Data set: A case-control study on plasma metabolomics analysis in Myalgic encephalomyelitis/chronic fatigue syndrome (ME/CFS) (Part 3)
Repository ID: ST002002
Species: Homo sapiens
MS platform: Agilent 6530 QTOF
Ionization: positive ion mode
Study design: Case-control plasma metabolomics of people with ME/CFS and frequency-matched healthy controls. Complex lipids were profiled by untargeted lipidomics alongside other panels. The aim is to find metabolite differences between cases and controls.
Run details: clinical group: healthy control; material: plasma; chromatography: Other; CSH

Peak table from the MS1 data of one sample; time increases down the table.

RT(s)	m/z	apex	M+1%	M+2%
671	544.920	2.3e3	-	-
671	300.287	4.4e3	-	-
672	566.945	4.4e3	-	-
672	924.883	6.6e3	-	-
673	857.757	4.0e3	-	-
673	258.102	2.9e3	-	-
673	748.037	2.4e3	-	-
674	952.904	4.0e3	-	-
674	198.862	2.8e3	-	-
674	914.894	2.8e3	-	-
674	249.253	2.5e3	-	-
675	381.285	3.8e3	-	-
675	858.762	3.7e3	-	-
675	942.733	3.4e3	53	-
675	134.099	3.3e3	-	-
675	167.150	2.7e3	-	-
675	968.749	2.5e3	-	-
675	480.395	7.0e3	-	-
675	899.748	6.2e3	63	38
675	912.812	2.7e3	-	-
675	390.289	2.6e3	-	-
676	1014.941	4.7e3	92	-
676	938.900	3.9e3	-	-
676	663.455	3.7e3	-	-
676	945.861	3.6e3	-	-
676	281.169	2.5e3	-	-
676	895.860	2.3e3	-	-
676	1000.924	1.2e4	66	-
676	965.920	7.7e3	-	-
676	925.762	6.4e3	68	-
676	957.864	6.2e3	-	-
676	967.752	4.2e3	-	-
676	941.733	4.1e3	-	-
676	855.809	3.9e3	-	-
676	952.893	2.9e3	-	-
676	165.111	2.7e3	-	-
677	592.948	2.6e3	-	-
677	283.264	2.5e3	-	-
677	1648.443	2.3e3	99	91
677	956.860	5.1e3	-	-
677	778.597	2.4e3	-	-
678	302.150	4.7e3	-	-
678	242.226	4.3e3	-	-
678	944.863	2.5e3	-	-
678	1647.447	2.4e3	-	-
679	524.881	2.5e3	-	-
679	283.261	2.4e3	-	-
679	272.266	3.0e3	-	-
679	924.012	3.0e3	-	-
680	751.709	2.9e3	-	-
680	178.121	2.8e3	-	-
680	414.269	2.8e3	-	-
680	200.074	3.0e3	-	-
680	560.951	2.8e3	-	-
680	338.230	2.5e3	-	-
681	122.057	1.2e4	-	-
681	1002.939	5.7e3	-	-
681	727.637	4.8e3	58	-
681	779.741	4.0e3	52	-
681	978.931	3.6e3	-	-
681	126.111	2.7e3	-	-
681	545.932	2.5e3	-	-
681	370.353	5.4e3	-	-
681	242.222	4.3e3	-	-
681	808.778	3.9e3	34	-
681	1016.956	3.0e3	-	-
681	752.705	2.9e3	-	-
681	670.643	2.6e3	-	-
681	167.152	2.5e3	-	-
681	891.825	2.5e3	-	-
682	749.692	5.5e3	-	-
682	935.878	2.8e3	-	-
683	778.740	6.3e3	-	-
683	764.720	5.7e3	66	-
683	754.736	4.9e3	-	-
683	752.564	2.9e3	-	-
683	726.715	2.4e3	-	-
683	866.815	6.5e3	57	31
683	740.724	3.6e3	-	-
684	435.320	4.8e3	-	-
684	138.126	4.7e3	-	-
684	920.874	4.7e3	-	-
684	836.804	4.5e3	76	-
684	961.884	3.5e3	-	-
684	368.413	2.6e3	-	-
684	778.586	2.6e3	-	-
684	862.820	6.1e3	69	48
684	1003.949	2.4e3	-	-
685	323.195	2.6e3	-	-
685	944.853	2.4e3	-	-
685	919.850	7.3e3	-	-
685	520.886	3.7e3	-	-
686	562.950	7.7e3	-	-
686	918.849	6.7e3	-	-
686	666.616	2.5e3	-	-
686	450.358	2.6e3	-	-
686	494.405	2.3e3	-	-
687	122.061	1.2e4	-	-
687	150.027	4.4e3	-	-
687	897.811	2.8e3	-	-
